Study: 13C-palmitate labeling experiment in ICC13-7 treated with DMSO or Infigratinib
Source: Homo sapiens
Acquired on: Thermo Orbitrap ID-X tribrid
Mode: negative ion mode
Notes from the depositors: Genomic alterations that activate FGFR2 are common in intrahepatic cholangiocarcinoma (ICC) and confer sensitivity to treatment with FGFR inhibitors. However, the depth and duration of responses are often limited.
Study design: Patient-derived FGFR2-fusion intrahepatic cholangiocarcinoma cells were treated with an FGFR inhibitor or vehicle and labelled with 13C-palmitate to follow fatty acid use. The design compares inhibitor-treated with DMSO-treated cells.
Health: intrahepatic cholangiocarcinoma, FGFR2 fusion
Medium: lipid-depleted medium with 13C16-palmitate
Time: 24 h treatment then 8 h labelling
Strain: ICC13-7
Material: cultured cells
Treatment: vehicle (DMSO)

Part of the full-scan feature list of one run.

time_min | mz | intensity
27.02 | 90.971 | 5.2e5
27.03 | 100.986 | 8.8e5
27.03 | 144.975 | 2.0e5
27.03 | 172.958 | 7.7e4
27.06 | 156.943 | 1.7e5
27.06 | 105.000 | 1.6e5
27.06 | 162.960 | 1.1e5
27.08 | 116.929 | 2.5e5
27.11 | 94.981 | 1.6e6
27.12 | 100.986 | 2.2e5
27.12 | 122.967 | 8.8e4
27.12 | 172.958 | 7.8e4
27.15 | 76.970 | 5.9e5
27.15 | 156.943 | 1.5e5
27.17 | 100.986 | 7.5e5
27.17 | 175.043 | 6.4e5
27.17 | 194.906 | 2.1e5
27.17 | 144.975 | 1.7e5
27.17 | 122.968 | 9.8e4
27.20 | 212.075 | 7.9e5
27.20 | 90.971 | 5.5e5
27.20 | 116.929 | 2.3e5
27.21 | 100.986 | 2.4e5
27.21 | 144.975 | 1.8e5
27.25 | 76.970 | 6.2e5
27.25 | 175.043 | 6.0e5
27.25 | 116.929 | 2.4e5
27.25 | 172.958 | 1.2e5
27.26 | 100.986 | 7.4e5
27.26 | 144.975 | 1.6e5
27.26 | 122.967 | 8.5e4
27.29 | 105.000 | 1.8e5
27.30 | 175.043 | 2.7e5
27.34 | 175.043 | 6.0e5
27.34 | 76.970 | 5.8e5
27.34 | 96.970 | 1.2e5
27.34 | 172.958 | 1.1e5
27.35 | 100.986 | 2.3e5
27.35 | 122.968 | 1.1e5
27.35 | 166.957 | 1.1e5
27.38 | 116.929 | 2.3e5
27.40 | 144.975 | 1.6e5
27.40 | 194.906 | 1.1e5
27.43 | 105.000 | 1.8e5
27.44 | 116.929 | 2.4e5
27.47 | 100.986 | 7.5e5
27.47 | 90.971 | 5.5e5
27.47 | 194.906 | 1.8e5
27.49 | 116.929 | 1.1e5
27.52 | 175.043 | 6.4e5
27.52 | 116.929 | 2.3e5
27.52 | 156.943 | 1.6e5
27.52 | 172.958 | 1.3e5
27.53 | 144.975 | 1.7e5
27.53 | 122.968 | 8.5e4
27.56 | 76.970 | 5.8e5
27.56 | 116.929 | 2.3e5
27.56 | 105.000 | 1.6e5
27.58 | 100.986 | 2.3e5
27.58 | 144.975 | 1.7e5
27.58 | 116.929 | 1.0e5
27.58 | 122.967 | 9.8e4
27.58 | 172.958 | 7.7e4
27.61 | 212.075 | 8.0e5
27.61 | 144.975 | 1.4e5
27.61 | 95.980 | 8.1e4
27.62 | 175.043 | 6.4e5
27.62 | 100.986 | 2.2e5
27.62 | 156.943 | 1.6e5
27.62 | 166.957 | 9.9e4
27.62 | 122.968 | 8.7e4
27.65 | 94.981 | 1.6e6
27.65 | 100.986 | 6.8e5
27.65 | 105.000 | 1.7e5
27.65 | 144.975 | 1.5e5
27.65 | 233.166 | 1.0e5
27.65 | 162.960 | 7.8e4
27.67 | 144.975 | 1.7e5
27.67 | 194.906 | 1.1e5
27.70 | 94.981 | 1.6e6
27.70 | 76.970 | 6.0e5
27.70 | 90.971 | 5.6e5
27.70 | 156.943 | 1.6e5
27.71 | 116.929 | 2.4e5
27.71 | 100.986 | 2.2e5
27.74 | 94.981 | 1.6e6
27.74 | 175.043 | 6.3e5
27.74 | 105.000 | 1.7e5
27.76 | 100.985 | 2.1e5
27.79 | 100.986 | 6.6e5
27.79 | 90.971 | 5.3e5
27.79 | 194.906 | 1.8e5
27.79 | 78.959 | 1.1e5
27.80 | 116.929 | 2.5e5
27.83 | 212.075 | 8.2e5
27.83 | 100.986 | 6.7e5
27.83 | 175.043 | 6.4e5
27.83 | 156.943 | 1.6e5
27.83 | 144.975 | 1.4e5
27.85 | 175.043 | 2.7e5
27.85 | 172.958 | 7.8e4
27.88 | 90.971 | 5.7e5
27.88 | 122.968 | 7.8e4
27.89 | 100.986 | 2.1e5
27.93 | 94.981 | 1.6e6
27.93 | 76.970 | 5.8e5
27.93 | 105.000 | 1.7e5
27.93 | 144.975 | 1.6e5
27.93 | 95.980 | 7.6e4
27.94 | 175.043 | 6.7e5
27.94 | 100.986 | 6.7e5
27.94 | 122.967 | 7.5e4
27.97 | 76.970 | 6.1e5
27.97 | 90.971 | 6.0e5
27.97 | 116.929 | 2.6e5
28.02 | 94.981 | 1.6e6
28.02 | 105.000 | 1.6e5
28.02 | 172.958 | 1.2e5
28.03 | 122.967 | 8.0e4
28.06 | 94.981 | 1.6e6
28.06 | 156.943 | 1.7e5
28.08 | 100.986 | 6.8e5
28.11 | 175.043 | 6.6e5
28.11 | 144.975 | 1.4e5
28.12 | 144.975 | 1.5e5
28.12 | 194.906 | 1.2e5
28.15 | 94.981 | 1.6e6
28.15 | 175.043 | 6.8e5
28.15 | 105.000 | 1.7e5
28.17 | 116.929 | 2.5e5
28.17 | 144.975 | 1.5e5
28.17 | 172.958 | 1.1e5
28.20 | 100.986 | 6.7e5
28.20 | 194.906 | 2.0e5
28.21 | 175.043 | 6.8e5
28.21 | 100.986 | 2.0e5
28.21 | 116.929 | 1.1e5
28.24 | 116.929 | 2.4e5
28.24 | 105.000 | 1.7e5
28.24 | 172.958 | 1.1e5
28.24 | 95.980 | 7.7e4
28.26 | 100.986 | 6.4e5
28.26 | 194.906 | 1.2e5
28.29 | 116.929 | 2.4e5
28.30 | 144.975 | 1.5e5
28.30 | 172.958 | 1.1e5
28.33 | 94.981 | 1.6e6
28.33 | 100.986 | 6.0e5
28.33 | 116.929 | 2.3e5
28.35 | 175.043 | 3.0e5
28.35 | 100.986 | 2.0e5
28.38 | 212.075 | 8.0e5
28.38 | 90.971 | 6.1e5
28.38 | 116.929 | 2.5e5
28.38 | 194.906 | 2.1e5
28.38 | 166.957 | 8.1e4
28.39 | 100.986 | 6.8e5
28.44 | 175.043 | 3.0e5
28.44 | 100.986 | 2.0e5
28.44 | 144.975 | 1.5e5
28.47 | 94.981 | 1.6e6
28.47 | 105.000 | 1.7e5
28.48 | 144.975 | 1.5e5
28.51 | 94.981 | 1.6e6
28.51 | 175.043 | 7.4e5
28.53 | 100.986 | 6.0e5
28.53 | 172.958 | 1.2e5
28.57 | 156.943 | 1.8e5
28.61 | 94.981 | 1.6e6
28.61 | 76.970 | 5.8e5
28.61 | 100.986 | 5.8e5
28.62 | 172.958 | 7.9e4
28.65 | 100.986 | 5.9e5
28.65 | 194.906 | 1.9e5
28.65 | 105.000 | 1.8e5
28.65 | 172.958 | 1.1e5
28.65 | 96.970 | 1.1e5
28.67 | 175.043 | 7.0e5
28.67 | 194.906 | 1.2e5
28.70 | 212.075 | 7.7e5
28.70 | 90.971 | 6.5e5
28.70 | 100.986 | 6.0e5
28.70 | 116.929 | 2.3e5
28.71 | 175.043 | 3.1e5
28.71 | 172.958 | 8.0e4
28.74 | 94.981 | 1.6e6
28.74 | 76.970 | 5.9e5
28.74 | 105.000 | 1.6e5
28.76 | 175.043 | 7.3e5
28.76 | 194.906 | 2.0e5
28.76 | 100.986 | 2.0e5
28.76 | 144.975 | 1.4e5
28.76 | 116.928 | 1.1e5
28.79 | 94.981 | 1.6e6
28.80 | 175.043 | 3.0e5
28.80 | 116.929 | 2.3e5
28.83 | 76.970 | 5.8e5
28.83 | 105.000 | 1.6e5
28.83 | 172.958 | 1.1e5
28.83 | 166.957 | 7.7e4
28.85 | 175.043 | 6.8e5
28.85 | 100.986 | 6.2e5
28.85 | 144.975 | 1.4e5
28.88 | 105.000 | 1.8e5
28.88 | 156.943 | 1.7e5
28.92 | 94.981 | 1.6e6
28.92 | 90.971 | 6.4e5
28.92 | 100.986 | 5.7e5
28.94 | 166.957 | 7.5e4
28.97 | 175.043 | 7.2e5
28.97 | 90.971 | 6.4e5
28.97 | 172.958 | 1.1e5
28.98 | 100.986 | 5.9e5
28.98 | 175.043 | 3.0e5
28.98 | 116.929 | 2.5e5
28.98 | 194.906 | 1.9e5
28.98 | 144.975 | 1.4e5
29.01 | 212.075 | 7.9e5
29.01 | 105.000 | 1.7e5
29.03 | 175.043 | 7.2e5
29.03 | 116.928 | 1.0e5
29.06 | 94.981 | 1.6e6
29.06 | 100.986 | 6.2e5
29.10 | 90.971 | 6.5e5
29.10 | 144.975 | 1.1e5
29.10 | 95.980 | 7.5e4
29.12 | 175.043 | 3.1e5
29.12 | 116.929 | 2.3e5
29.12 | 144.975 | 1.4e5
29.15 | 90.971 | 6.5e5
29.15 | 76.970 | 5.4e5
29.16 | 100.986 | 2.0e5
29.16 | 172.958 | 7.4e4
29.20 | 94.981 | 1.5e6
29.20 | 156.943 | 1.8e5
29.21 | 175.043 | 7.0e5
29.21 | 116.929 | 2.3e5
29.21 | 144.975 | 1.4e5
29.24 | 94.981 | 1.5e6
29.24 | 212.075 | 8.2e5
29.24 | 100.986 | 5.8e5
29.24 | 172.958 | 1.1e5
29.24 | 166.957 | 7.6e4
29.26 | 175.043 | 3.1e5
29.29 | 90.971 | 6.8e5
29.29 | 76.970 | 5.9e5
29.29 | 116.929 | 2.3e5
29.29 | 202.079 | 1.8e5
29.31 | 175.043 | 7.3e5
29.34 | 94.981 | 1.5e6
29.35 | 175.043 | 3.2e5
29.35 | 144.975 | 1.3e5
29.38 | 76.970 | 5.4e5
29.38 | 172.958 | 1.1e5
29.40 | 100.986 | 1.9e5
29.43 | 90.971 | 6.8e5
29.43 | 116.929 | 2.5e5
29.43 | 144.975 | 1.3e5
29.44 | 175.043 | 7.5e5
29.44 | 100.986 | 5.6e5
29.44 | 194.906 | 2.0e5
29.47 | 94.981 | 1.5e6
29.47 | 105.000 | 1.5e5
29.49 | 144.975 | 1.4e5
29.52 | 76.970 | 5.6e5
29.52 | 100.986 | 5.4e5
29.52 | 194.906 | 1.8e5
29.52 | 78.959 | 9.5e4
29.53 | 175.043 | 7.3e5
29.53 | 116.929 | 2.3e5
29.53 | 156.943 | 1.9e5
29.56 | 100.986 | 5.5e5
29.56 | 105.000 | 1.7e5
29.58 | 100.986 | 1.8e5
29.58 | 144.975 | 1.3e5
29.58 | 116.929 | 1.0e5
29.58 | 172.958 | 7.8e4
29.61 | 94.981 | 1.5e6
29.61 | 175.043 | 3.2e5
29.61 | 116.929 | 2.2e5
29.61 | 144.975 | 9.8e4
29.62 | 156.943 | 7.4e4
29.65 | 175.043 | 7.1e5
29.65 | 116.929 | 2.2e5
29.65 | 78.959 | 8.7e4
29.67 | 100.986 | 5.0e5
29.70 | 94.981 | 1.6e6
29.70 | 105.000 | 1.7e5
29.71 | 194.906 | 1.9e5
29.71 | 100.986 | 1.8e5
29.75 | 76.970 | 5.5e5
29.75 | 116.929 | 2.3e5
29.75 | 172.958 | 1.1e5
29.76 | 100.986 | 1.8e5
29.76 | 156.943 | 1.8e5
29.79 | 94.981 | 1.6e6
29.79 | 100.986 | 5.2e5
29.79 | 144.975 | 1.3e5
29.79 | 78.959 | 8.4e4
29.80 | 194.906 | 1.8e5
29.84 | 175.043 | 7.6e5
29.84 | 90.971 | 7.1e5
29.84 | 156.943 | 1.9e5
29.84 | 105.000 | 1.7e5
29.84 | 233.166 | 1.2e5
29.90 | 100.986 | 1.8e5
29.90 | 172.958 | 1.2e5
29.93 | 94.981 | 1.5e6
29.93 | 90.971 | 7.1e5
29.94 | 144.975 | 1.2e5
29.94 | 116.928 | 1.0e5
29.99 | 100.986 | 5.4e5
29.99 | 116.929 | 2.3e5
30.02 | 212.075 | 8.0e5
30.02 | 175.043 | 7.9e5
30.02 | 175.043 | 3.2e5
30.02 | 105.000 | 1.6e5
30.02 | 134.961 | 7.7e4
30.03 | 100.986 | 1.7e5
30.03 | 144.975 | 1.2e5
30.03 | 156.943 | 7.6e4
30.06 | 90.971 | 6.7e5
30.06 | 76.970 | 5.5e5
30.08 | 156.943 | 1.8e5
30.08 | 194.906 | 1.8e5
30.08 | 172.958 | 1.1e5
30.08 | 116.928 | 1.0e5
30.11 | 116.929 | 2.4e5
30.12 | 100.986 | 5.0e5
30.12 | 116.928 | 9.8e4
30.15 | 90.971 | 7.7e5
30.17 | 175.043 | 8.0e5
30.17 | 116.929 | 2.4e5
30.17 | 194.906 | 1.9e5
30.17 | 172.958 | 7.4e4
30.20 | 76.970 | 5.5e5
30.20 | 100.986 | 4.8e5
30.20 | 105.000 | 1.6e5
30.20 | 144.975 | 1.2e5
30.24 | 94.981 | 1.4e6
30.24 | 100.986 | 4.8e5
30.24 | 116.929 | 2.2e5
30.26 | 175.043 | 3.3e5
30.26 | 194.906 | 1.1e5
30.26 | 116.929 | 9.4e4
30.26 | 156.943 | 7.5e4
30.29 | 175.043 | 7.7e5
30.29 | 90.971 | 7.4e5
30.29 | 100.986 | 4.9e5
30.29 | 172.958 | 1.1e5
30.30 | 116.929 | 2.5e5
30.30 | 100.986 | 1.7e5
30.30 | 144.975 | 1.2e5
30.33 | 94.981 | 1.5e6
30.33 | 76.970 | 5.3e5
30.35 | 175.043 | 8.2e5
30.35 | 100.986 | 4.8e5
30.38 | 94.981 | 1.5e6
30.38 | 144.975 | 1.2e5
30.39 | 175.043 | 3.4e5
30.43 | 94.981 | 1.4e6
30.43 | 212.075 | 7.5e5
30.43 | 194.906 | 1.9e5
30.43 | 105.000 | 1.7e5
30.44 | 156.943 | 1.9e5
30.47 | 175.043 | 8.2e5
30.47 | 90.971 | 7.5e5
30.49 | 194.906 | 1.1e5
30.52 | 94.981 | 1.5e6
30.52 | 175.043 | 7.8e5
30.52 | 212.075 | 7.4e5
30.52 | 76.970 | 5.4e5
30.52 | 100.986 | 4.8e5
30.52 | 116.929 | 2.3e5
30.53 | 175.043 | 3.4e5
30.53 | 194.906 | 1.8e5
30.53 | 100.986 | 1.7e5
30.56 | 175.043 | 8.2e5
30.56 | 100.986 | 4.6e5
30.58 | 194.906 | 1.2e5
30.58 | 144.975 | 1.2e5
30.58 | 116.929 | 1.0e5
30.61 | 90.971 | 7.9e5
30.62 | 116.929 | 2.3e5
30.62 | 156.943 | 1.9e5
30.62 | 100.986 | 1.7e5
30.65 | 94.981 | 1.5e6
30.65 | 194.906 | 1.8e5
30.65 | 144.975 | 1.2e5
30.70 | 175.043 | 8.2e5
30.70 | 172.958 | 1.0e5
30.71 | 100.986 | 4.6e5
30.74 | 105.000 | 1.6e5
30.76 | 175.043 | 3.5e5
30.76 | 156.943 | 1.8e5
30.76 | 144.975 | 1.2e5
30.79 | 90.971 | 7.7e5
30.79 | 76.970 | 5.4e5
30.83 | 100.986 | 4.7e5
30.83 | 156.943 | 2.0e5
